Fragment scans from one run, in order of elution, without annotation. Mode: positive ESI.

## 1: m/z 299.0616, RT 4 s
299.065 6
287.004 9
286.011 12
285.029 100
283.049 14
282.995 6
269.978 25
269.000 32
267.987 7
267.017 7
247.875 5
230.998 5
227.042 10
225.044 13
221.004 9
93.055 6
91.058 24
73.047 14

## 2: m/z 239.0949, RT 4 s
229.001 61
227.022 40
222.835 40
214.986 22
212.927 21
95.087 20
91.058 100
73.047 30

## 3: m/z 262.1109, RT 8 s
239.095 100
221.084 8
116.053 2
114.074 5
93.037 2
91.058 75
73.047 22

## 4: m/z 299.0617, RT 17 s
299.062 5
287.009 10
286.008 10
285.028 100
284.029 7
283.049 17
270.975 6
270.008 5
269.978 26
269.000 35
267.996 5
267.015 7
225.042 8
222.841 11
93.055 10
91.058 27
73.048 10

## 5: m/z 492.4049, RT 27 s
303.329 9
74.097 100
67.046 5
57.071 8

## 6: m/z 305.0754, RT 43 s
305.075 33
234.014 14
229.012 47
220.023 32
218.043 44
202.996 28
201.017 28
200.033 15
191.032 14
190.996 27
177.017 100
176.033 40
175.001 68
173.022 15
159.006 74
156.991 18
147.006 14
132.991 31

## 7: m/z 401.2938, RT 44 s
341.921 4
323.909 23
305.075 22
281.916 5
229.012 8
220.024 8
218.043 10
202.997 5
183.163 10
177.017 10
176.033 5
175.001 7
173.022 5
159.007 9
79.022 7
78.014 19
74.097 100
61.011 6

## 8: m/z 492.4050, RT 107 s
453.813 8
224.284 10
185.958 6
118.003 6
79.081 6
74.097 100
58.943 5
57.071 14
56.068 6

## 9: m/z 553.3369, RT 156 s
400.290 15
327.200 11
309.723 6
133.086 7
131.938 4
74.097 100

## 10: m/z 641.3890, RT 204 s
488.344 12
415.253 12
133.086 4
89.060 4
74.097 100
57.071 5

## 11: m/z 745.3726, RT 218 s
355.201 100
224.128 3
212.128 16
144.081 29

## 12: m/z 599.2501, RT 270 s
599.249 100
555.220 13
466.177 18
406.154 6
394.154 5
378.160 6
331.143 9
305.127 5
261.138 5

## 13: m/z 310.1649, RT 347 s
310.163 55
260.128 8
250.142 21
232.133 18
200.092 63
182.081 100
170.081 35
168.066 20
150.055 13
142.086 16
140.071 15
124.076 29
122.060 30
111.080 9
111.044 45
93.070 12
81.070 33
74.097 9

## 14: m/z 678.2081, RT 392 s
678.210 14
635.166 27
538.114 9
406.035 3
397.037 4
376.185 12
375.176 4
374.168 7
370.035 100
369.041 4
360.153 6
348.189 9
331.162 4
326.993 10
277.117 3
251.136 5
154.084 3
138.053 8

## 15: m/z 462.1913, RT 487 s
427.837 3
389.102 69
364.203 4
303.331 6
255.065 73
210.963 4
107.049 14
83.113 4
74.097 100
57.071 8

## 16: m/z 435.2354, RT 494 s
435.234 100
221.951 12
142.056 5
112.996 6
74.097 12

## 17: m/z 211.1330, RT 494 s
211.132 91
193.123 16
175.148 10
165.127 25
153.091 89
151.112 19
127.076 10
125.096 19
123.081 100
116.972 10
111.044 19
107.086 11
95.086 22
86.097 12
81.070 16
71.050 18
70.066 13
69.071 13

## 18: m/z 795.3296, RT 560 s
749.323 7
727.342 100
630.290 15
584.284 16
541.243 5
513.247 4
482.198 4
474.200 9
460.217 6
413.176 7
391.195 15
363.162 4
317.159 3
294.142 9
248.138 3
205.095 3
160.035 4
121.065 3

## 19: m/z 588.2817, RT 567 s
360.134 5
303.348 2
303.313 3
280.144 3
280.108 100
265.085 26
217.092 12
135.080 2
89.060 3
74.097 9

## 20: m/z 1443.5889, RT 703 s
749.296 22
748.292 33
719.287 97
718.283 100
716.264 12
660.277 11
659.267 51
658.262 48
632.250 9
574.241 9
573.231 20
572.224 19
546.174 13
488.129 8
446.121 10
417.118 10
296.052 12
295.044 16

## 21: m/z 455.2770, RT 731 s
455.275 100
421.080 6
329.132 6
315.158 10
303.325 11
181.121 6
129.988 14
74.097 7
64.978 15
62.983 9

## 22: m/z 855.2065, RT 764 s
855.207 100
759.854 4
226.952 9
175.150 3
158.964 7
95.020 5
90.977 13
74.097 11
64.978 11

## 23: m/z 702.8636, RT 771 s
362.926 5
294.939 3
226.951 100
158.964 61
90.977 68
89.060 4

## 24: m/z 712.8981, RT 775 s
304.973 20
289.058 2
265.963 47
237.967 2
236.986 11
226.951 14
198.956 3
197.975 21
158.964 17
129.988 100
90.977 32
74.097 7
64.978 4
62.982 16

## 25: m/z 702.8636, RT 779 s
362.927 5
294.938 3
226.951 100
158.964 60
90.977 67
89.060 3

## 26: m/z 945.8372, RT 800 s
469.925 5
430.915 6
401.937 20
362.927 16
333.950 3
294.941 4
265.962 100
226.951 92
198.957 4
197.975 21
158.964 54
129.988 70
90.977 57

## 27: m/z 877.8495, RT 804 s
469.921 4
430.914 3
401.937 16
362.927 13
333.949 4
294.939 6
265.962 100
226.952 94
198.956 4
197.975 21
158.964 51
129.988 75
90.977 63
74.097 4
62.982 6

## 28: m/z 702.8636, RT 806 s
362.926 4
294.939 3
226.952 100
158.964 62
90.977 69
89.060 3

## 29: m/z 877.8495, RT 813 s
469.924 5
430.913 3
401.938 15
362.926 13
333.948 4
303.321 4
294.939 3
265.962 100
226.952 96
198.957 4
197.975 22
158.964 51
129.988 75
90.977 54
74.097 5
62.982 10

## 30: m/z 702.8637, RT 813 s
362.927 5
294.939 3
226.952 100
158.964 63
90.977 69
89.060 3

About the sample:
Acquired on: Q Exactive HF
Preparation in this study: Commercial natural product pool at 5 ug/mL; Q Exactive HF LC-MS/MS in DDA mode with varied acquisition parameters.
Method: DDA, AGC target 5E5
Material: commercial natural products pool
Dose: 5 ug/mL
Data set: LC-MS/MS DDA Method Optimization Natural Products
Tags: Natural compounds, Parameters, DDA
